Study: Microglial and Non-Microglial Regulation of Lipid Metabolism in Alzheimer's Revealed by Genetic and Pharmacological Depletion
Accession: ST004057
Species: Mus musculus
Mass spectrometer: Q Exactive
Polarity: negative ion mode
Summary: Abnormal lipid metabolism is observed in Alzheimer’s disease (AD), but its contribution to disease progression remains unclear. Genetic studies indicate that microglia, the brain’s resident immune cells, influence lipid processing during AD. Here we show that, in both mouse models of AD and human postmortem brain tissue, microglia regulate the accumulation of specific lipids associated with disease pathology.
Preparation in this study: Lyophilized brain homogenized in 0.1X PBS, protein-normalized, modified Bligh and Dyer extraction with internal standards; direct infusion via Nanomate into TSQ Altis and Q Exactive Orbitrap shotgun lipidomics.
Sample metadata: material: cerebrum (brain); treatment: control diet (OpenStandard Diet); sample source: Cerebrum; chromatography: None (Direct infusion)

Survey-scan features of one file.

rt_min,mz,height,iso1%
1.00,680.361,2.0e4,-
1.01,970.938,5.9e4,-
1.01,738.503,5.3e4,-
1.01,728.008,3.1e4,-
1.01,812.536,2.6e4,-
1.01,802.557,2.5e4,-
1.01,605.226,2.3e4,-
1.01,753.850,2.1e4,-
1.02,791.935,7.3e4,-
1.02,705.453,4.8e4,-
1.02,742.441,2.4e4,-
1.03,658.442,2.8e4,-
1.03,693.943,2.4e4,-
1.03,718.440,2.0e4,-
1.03,796.444,1.9e4,-
1.03,619.398,1.7e4,-
1.04,594.960,4.2e4,-
1.04,798.481,2.9e4,-
1.04,558.330,2.5e4,-
1.04,788.972,2.5e4,-
1.04,754.572,2.1e4,-
1.04,663.423,1.9e4,-
1.04,613.090,1.9e4,-
1.05,724.483,2.9e4,-
1.05,749.477,2.7e4,-
1.05,769.389,2.5e4,-
1.05,683.467,2.4e4,-
1.05,842.525,2.1e4,-
1.05,691.454,2.0e4,-
1.06,788.521,2.5e4,-
1.06,936.838,2.4e4,-
1.06,603.403,2.3e4,-
1.06,825.452,2.3e4,-
1.06,838.937,1.8e4,-
1.07,791.935,5.0e4,-
1.07,612.096,2.0e4,-
1.09,794.947,1.8e4,-
1.10,836.616,1.8e4,-
1.14,851.429,1.5e4,-
1.21,592.454,3.5e4,-
1.21,605.291,2.0e4,-
1.22,566.951,5.0e4,-
1.22,807.931,4.3e4,-
1.22,568.449,2.7e4,-
1.22,788.972,2.3e4,-
1.22,866.921,2.2e4,-
1.22,576.456,1.8e4,-
1.22,954.839,1.6e4,-
1.23,700.937,6.5e4,26
1.23,618.446,3.8e4,-
1.23,723.261,3.7e4,-
1.23,832.510,3.0e4,-
1.23,661.904,3.0e4,-
1.23,962.970,2.9e4,-
1.23,836.942,2.7e4,-
1.23,849.544,2.6e4,-
1.23,788.520,2.3e4,-
1.23,845.897,2.1e4,-
1.23,753.850,2.1e4,-
1.23,581.432,2.0e4,-
1.23,919.835,1.9e4,-
1.23,556.947,1.8e4,-
1.24,628.909,5.9e4,-
1.24,568.967,5.6e4,-
1.24,961.885,5.1e4,-
1.24,770.950,3.4e4,-
1.24,792.435,2.9e4,-
1.24,768.437,2.9e4,-
1.24,784.933,2.8e4,-
1.24,766.567,2.6e4,-
1.24,584.961,2.1e4,-
1.24,762.345,1.9e4,-
1.24,924.764,1.9e4,-
1.24,695.475,1.8e4,-
1.24,751.436,1.8e4,-
1.24,718.941,1.6e4,-
1.25,693.943,4.1e4,43
1.25,684.956,3.0e4,-
1.25,775.437,2.9e4,-
1.25,706.937,2.4e4,-
1.25,613.090,1.9e4,-
1.25,604.965,1.8e4,-
1.25,896.979,1.5e4,-
1.26,658.948,9.5e4,-
1.26,924.925,5.4e4,-
1.26,618.964,4.8e4,-
1.26,559.455,4.3e4,-
1.26,910.429,3.6e4,-
1.26,674.441,3.5e4,-
1.26,783.852,3.0e4,-
1.26,729.404,2.2e4,-
1.26,562.917,2.1e4,-
1.26,672.878,2.1e4,-
1.26,812.396,1.9e4,-
1.26,854.932,1.5e5,-
1.26,741.940,1.0e5,-
1.26,574.955,6.1e4,-
1.26,650.940,6.0e4,-
1.26,601.950,5.5e4,-
1.26,811.895,4.8e4,-
1.26,867.928,4.6e4,-
1.26,883.923,4.2e4,-
1.26,955.927,3.4e4,-
1.26,570.962,3.4e4,-
1.26,988.928,3.3e4,-
1.26,983.916,3.1e4,-
1.26,844.890,3.0e4,-
1.26,686.951,2.9e4,-
1.26,752.942,2.7e4,-
1.26,925.424,2.6e4,-
1.26,736.948,2.3e4,-
1.26,851.428,2.2e4,-
1.26,953.939,2.0e4,-
1.26,704.958,1.9e4,-
1.26,786.945,1.9e4,-
1.26,556.964,1.5e4,-
1.27,684.942,6.0e4,-
1.27,942.419,5.4e4,-
1.27,692.445,3.7e4,-
1.27,620.960,3.6e4,-
1.27,970.918,2.9e4,-
1.27,612.914,2.1e4,-
1.27,552.973,2.1e4,-
1.28,817.932,4.8e4,-
1.28,783.930,3.6e4,-
1.31,675.443,2.1e4,-
1.33,576.952,3.5e5,-
1.33,558.953,1.6e5,-
1.33,856.927,1.1e5,48
1.33,909.423,9.9e4,104
1.33,667.942,9.5e4,-
1.33,577.453,8.8e4,-
1.33,828.896,5.9e4,-
1.33,576.446,5.6e4,-
1.33,551.954,5.4e4,39
1.33,645.910,4.7e4,-
1.33,695.907,4.7e4,-
1.33,674.942,4.7e4,-
1.33,958.767,3.3e4,-
1.33,594.915,2.9e4,-
1.33,795.900,2.9e4,-
1.33,608.941,2.8e4,-
1.33,622.956,2.7e4,-
1.33,827.898,2.7e4,-
1.33,777.902,2.5e4,-
1.33,636.954,2.3e4,-
1.33,801.433,2.1e4,-
1.33,586.972,2.0e4,-
1.33,794.893,2.0e4,-
1.33,687.964,1.9e4,-
1.34,886.842,9.5e5,16
1.34,952.833,7.9e5,-
1.34,559.951,7.1e5,9
1.34,642.943,6.9e5,-
1.34,786.848,6.6e5,14
1.34,592.947,6.4e5,8
1.34,609.947,6.2e5,-
1.34,692.940,6.1e5,-
1.34,659.944,5.3e5,8
1.34,742.937,5.1e5,-
1.34,725.935,4.6e5,30
1.34,852.840,4.2e5,16
1.34,775.932,4.1e5,22
1.34,675.939,4.0e5,52
1.34,820.850,3.7e5,18
1.34,792.933,3.6e5,12
1.34,709.941,3.4e5,9
1.34,625.942,3.1e5,-
1.34,858.925,3.0e5,46
1.34,842.930,2.9e5,-
1.34,626.948,2.6e5,-
1.34,808.928,2.6e5,69
1.34,958.918,2.6e5,24
1.34,759.937,2.6e5,17
1.34,720.857,2.4e5,15
1.34,925.922,2.4e5,39
1.34,908.921,2.3e5,44
1.34,758.930,2.2e5,-
1.34,892.927,2.2e5,11
1.34,654.945,2.1e5,-
1.34,690.942,2.0e5,69
1.34,820.930,2.0e5,22
1.34,686.855,1.9e5,13
1.34,590.949,1.9e5,-
1.34,575.946,1.9e5,-
1.34,624.952,1.9e5,-
1.34,643.445,1.8e5,-
1.34,693.442,1.8e5,-
1.34,752.846,1.8e5,11
1.34,560.452,1.7e5,36
1.34,610.449,1.7e5,-
1.34,942.923,1.7e5,12
1.34,580.961,1.7e5,19
1.34,593.448,1.6e5,-
1.34,708.935,1.6e5,-
1.34,743.438,1.5e5,-
1.34,608.951,1.5e5,39
1.34,790.936,1.5e5,-
1.34,591.949,1.5e5,-
1.34,954.924,1.5e5,-
